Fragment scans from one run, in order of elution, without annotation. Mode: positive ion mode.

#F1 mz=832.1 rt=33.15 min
313.7:15; 455.7:15; 533.6:23; 590.6:15; 605.3:18;
677.8:22; 683.3:23; 702.1:15; 706.8:27; 716.5:35;
731.6:100; 757.8:24; 764.0:29; 771.9:22; 773.7:22;
777.5:32; 787.9:16; 796.0:16; 812.4:84; 814.0:35;
817.8:19; 826.5:14

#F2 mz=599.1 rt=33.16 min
199.0:7; 234.9:10; 376.2:8; 393.0:10; 402.6:10;
426.5:7; 430.9:8; 473.2:45; 483.0:44; 483.8:10;
487.5:15; 506.5:7; 531.1:100; 537.5:14; 541.4:27;
562.9:21; 567.6:20; 576.6:13; 577.7:17; 580.4:15;
581.9:19; 587.2:25

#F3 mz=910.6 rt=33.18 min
626.8:100; 627.8:15; 767.8:38; 768.5:40; 769.3:4;
782.8:4; 784.6:15; 792.8:2; 837.3:3; 890.2:3;
911.0:10

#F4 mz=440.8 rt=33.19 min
206.9:35; 208.8:19; 314.8:12; 322.9:15; 324.9:21;
372.9:100; 373.5:2; 381.0:3; 382.8:20

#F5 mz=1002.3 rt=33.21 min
627.0:47; 720.9:15; 768.2:100; 769.0:13; 791.5:15;
808.6:62; 813.1:19; 847.0:12; 860.5:26; 874.7:24;
888.2:14; 902.5:79; 903.4:12; 928.2:18; 928.9:28;
933.6:12; 958.0:19; 963.4:15; 968.1:13; 972.9:40;
987.7:12; 990.5:16

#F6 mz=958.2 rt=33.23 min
582.6:22; 583.2:68; 645.2:17; 675.2:32; 724.2:62;
765.0:47; 780.8:24; 782.6:81; 784.7:100; 841.7:22;
844.4:20; 858.7:68; 885.1:21; 896.8:20; 902.7:16;
903.5:29; 919.2:22; 929.2:62; 935.3:22; 938.1:22;
941.1:19; 945.1:17

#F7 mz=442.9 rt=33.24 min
206.8:15; 208.8:22; 211.0:3; 257.0:2; 258.8:2;
314.9:3; 316.8:6; 324.8:12; 326.9:10; 369.0:2;
374.8:68; 382.9:4; 385.2:100

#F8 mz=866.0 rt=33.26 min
582.6:82; 583.2:37; 674.0:2; 724.0:100; 724.9:15;
750.0:3; 791.9:4; 798.1:4; 807.1:4; 821.9:3;
836.1:2; 846.6:73; 847.5:3; 865.9:67

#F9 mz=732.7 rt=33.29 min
372.9:3; 382.7:2; 488.9:4; 490.7:8; 496.7:7;
498.5:7; 500.9:12; 546.8:3; 548.7:8; 595.6:3;
604.8:15; 606.7:97; 614.8:41; 616.8:86; 664.6:100;
672.7:5; 674.6:20; 687.3:2; 712.8:4; 713.6:3;
714.9:2; 717.9:3

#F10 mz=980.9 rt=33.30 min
281.2:16; 341.1:22; 503.1:23; 604.5:17; 746.0:21;
769.5:19; 784.6:90; 786.7:100; 792.7:24; 794.8:48;
796.7:76; 806.9:18; 831.8:17; 865.1:36; 866.7:16;
880.9:15; 906.0:33; 907.0:21; 912.4:30; 923.0:25;
924.6:16; 946.4:25

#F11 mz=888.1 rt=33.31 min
604.8:100; 605.8:6; 737.4:2; 746.0:95; 746.9:11

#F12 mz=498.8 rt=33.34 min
206.8:2; 254.8:5; 256.9:8; 265.0:11; 266.9:5;
370.9:10; 372.8:46; 380.9:52; 382.9:100; 430.7:73;
440.2:4; 440.9:9; 463.3:2

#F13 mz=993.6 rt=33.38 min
499.6:8; 653.6:16; 680.1:22; 693.8:9; 701.7:16;
817.6:10; 832.7:7; 842.9:15; 843.8:100; 847.2:13;
865.5:11; 879.3:7; 894.6:11; 902.4:8; 919.3:45;
925.3:8; 954.2:10; 954.9:24; 964.1:30; 973.7:52;
975.0:13; 978.2:11

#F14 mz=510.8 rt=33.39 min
374.9:2; 383.0:20; 384.9:52; 391.0:3; 392.9:26;
394.9:27; 443.1:100; 453.4:15

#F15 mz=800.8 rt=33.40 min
516.6:17; 517.3:29; 558.6:5; 566.7:6; 606.8:7;
616.6:4; 643.3:6; 658.2:84; 659.2:3; 664.7:8;
672.8:6; 674.6:40; 680.8:6; 682.8:31; 684.4:8;
685.0:25; 706.0:4; 732.6:100; 740.8:6; 742.8:21;
781.1:6; 783.2:4

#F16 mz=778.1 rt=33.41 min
428.9:7; 494.6:65; 495.6:4; 510.7:4; 544.7:13;
546.7:19; 589.9:5; 604.7:9; 627.7:8; 635.8:90;
636.8:5; 659.4:4; 660.7:21; 661.7:7; 662.7:100;
710.1:4; 720.5:37; 736.1:3; 739.2:3; 758.9:5;
762.9:8; 777.8:77

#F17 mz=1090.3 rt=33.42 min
453.7:2; 778.3:3; 786.7:3; 910.2:5; 954.6:5;
962.5:3; 964.6:13; 972.5:6; 980.0:64; 980.7:100;
997.1:3; 1014.5:3; 1016.6:6; 1021.9:7; 1022.6:15;
1030.7:4; 1032.0:10; 1050.4:3; 1060.9:7; 1067.3:4;
1071.1:8

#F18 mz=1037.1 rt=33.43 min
737.0:20; 780.7:5; 782.6:10; 784.8:23; 790.7:16;
792.8:40; 794.7:7; 886.8:19; 887.4:48; 909.8:7;
919.1:7; 921.0:5; 968.0:10; 968.6:100; 976.6:5;
978.8:9; 981.9:9; 997.5:5; 1003.2:8; 1014.4:6;
1017.9:6; 1021.4:4

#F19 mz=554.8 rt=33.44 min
253.3:5; 254.9:6; 313.3:7; 322.7:10; 337.8:6;
371.2:8; 380.7:7; 386.9:5; 423.4:4; 429.1:62;
436.7:13; 438.9:100; 463.6:4; 486.9:95; 494.5:20;
495.7:5; 496.7:19; 497.5:13; 509.3:9; 527.8:4;
536.6:19; 537.6:9

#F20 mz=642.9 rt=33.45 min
342.9:9; 396.8:10; 499.2:8; 506.8:8; 514.9:7;
516.5:6; 524.9:17; 527.0:18; 558.5:27; 567.4:26;
568.0:6; 574.8:100; 583.5:22; 584.6:14; 585.5:22;
586.4:6; 599.7:6; 604.9:16; 606.8:7; 625.0:7;
628.9:39; 642.7:25

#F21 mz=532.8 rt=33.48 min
261.2:9; 313.3:9; 358.3:35; 374.7:53; 416.0:38;
417.0:41; 417.6:37; 434.4:15; 453.8:25; 464.3:12;
465.0:21; 470.4:15; 472.7:45; 473.6:12; 474.9:80;
487.5:12; 496.7:40; 497.6:19; 500.6:9; 514.1:22;
518.3:43; 532.7:100

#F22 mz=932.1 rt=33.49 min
648.6:80; 649.4:81; 790.0:100; 790.9:12; 851.0:2;
874.0:4; 903.6:3; 917.2:4

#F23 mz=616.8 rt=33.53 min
256.9:3; 258.9:4; 265.0:3; 267.1:2; 372.9:4;
375.0:5; 380.8:6; 383.0:19; 384.9:6; 430.9:3;
432.8:3; 488.7:24; 490.3:8; 490.9:89; 497.0:3;
498.7:61; 500.9:91; 548.7:100; 556.7:3; 558.7:17;
604.9:3; 616.6:5

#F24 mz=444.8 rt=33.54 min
206.8:12; 209.0:44; 210.8:10; 316.8:6; 318.9:6;
325.0:3; 326.8:20; 328.9:11; 376.9:100; 385.3:41;
386.4:27; 387.1:25; 444.4:3

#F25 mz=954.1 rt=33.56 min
670.8:99; 671.8:13; 778.3:3; 780.8:3; 811.8:41;
812.6:54; 837.5:6; 880.7:5; 886.3:3; 894.0:2;
895.8:3; 914.7:3; 935.3:4; 953.9:100

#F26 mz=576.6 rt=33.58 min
335.1:14; 382.9:5; 384.9:5; 429.2:5; 440.2:7;
440.9:16; 444.3:6; 449.0:13; 451.0:34; 459.0:19;
460.7:7; 488.7:14; 508.9:100; 516.9:7; 518.9:11;
530.7:10; 531.5:19; 540.6:6; 545.8:13; 546.6:7;
555.2:5; 576.5:31

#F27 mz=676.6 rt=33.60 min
431.5:2; 433.0:5; 434.7:3; 440.9:12; 442.8:7;
490.7:4; 493.0:6; 548.9:23; 550.7:54; 556.8:12;
558.8:54; 560.8:56; 608.8:100; 616.7:9; 618.8:25;
642.6:3; 647.1:5; 665.6:7

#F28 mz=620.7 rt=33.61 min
260.8:4; 375.2:7; 376.9:3; 384.9:12; 386.8:9;
409.5:3; 445.0:3; 492.9:31; 494.7:52; 500.8:24;
502.7:84; 505.0:47; 508.4:3; 527.0:3; 532.9:3;
552.7:100; 560.7:9; 562.7:18; 575.6:4; 598.2:4;
601.4:3; 620.9:27

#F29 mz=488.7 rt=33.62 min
197.0:8; 198.8:6; 255.0:26; 256.9:51; 370.8:54;
371.4:14; 372.8:100; 389.5:6; 401.6:2; 420.8:4;
428.4:6; 429.4:19; 430.0:6; 430.8:46; 431.8:4;
452.9:4; 453.5:2; 471.6:15; 474.5:8; 488.5:36

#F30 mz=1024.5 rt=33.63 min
543.7:6; 648.6:18; 649.3:8; 780.7:32; 782.7:64;
788.4:8; 790.2:21; 790.9:23; 792.7:42; 835.0:5;
881.9:11; 895.7:7; 909.9:12; 914.2:6; 924.0:7;
950.8:13; 956.0:7; 956.6:100; 964.6:5; 966.4:33;
985.6:5; 988.0:7

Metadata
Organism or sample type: Actaea racemosa
MS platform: LTQ XL
Material: seed extract
Study: Analysis of botanicals and botanical supplements by LC-MS/MS-based molecular networking: approaches for annotating plant metabolites and authentication
Repository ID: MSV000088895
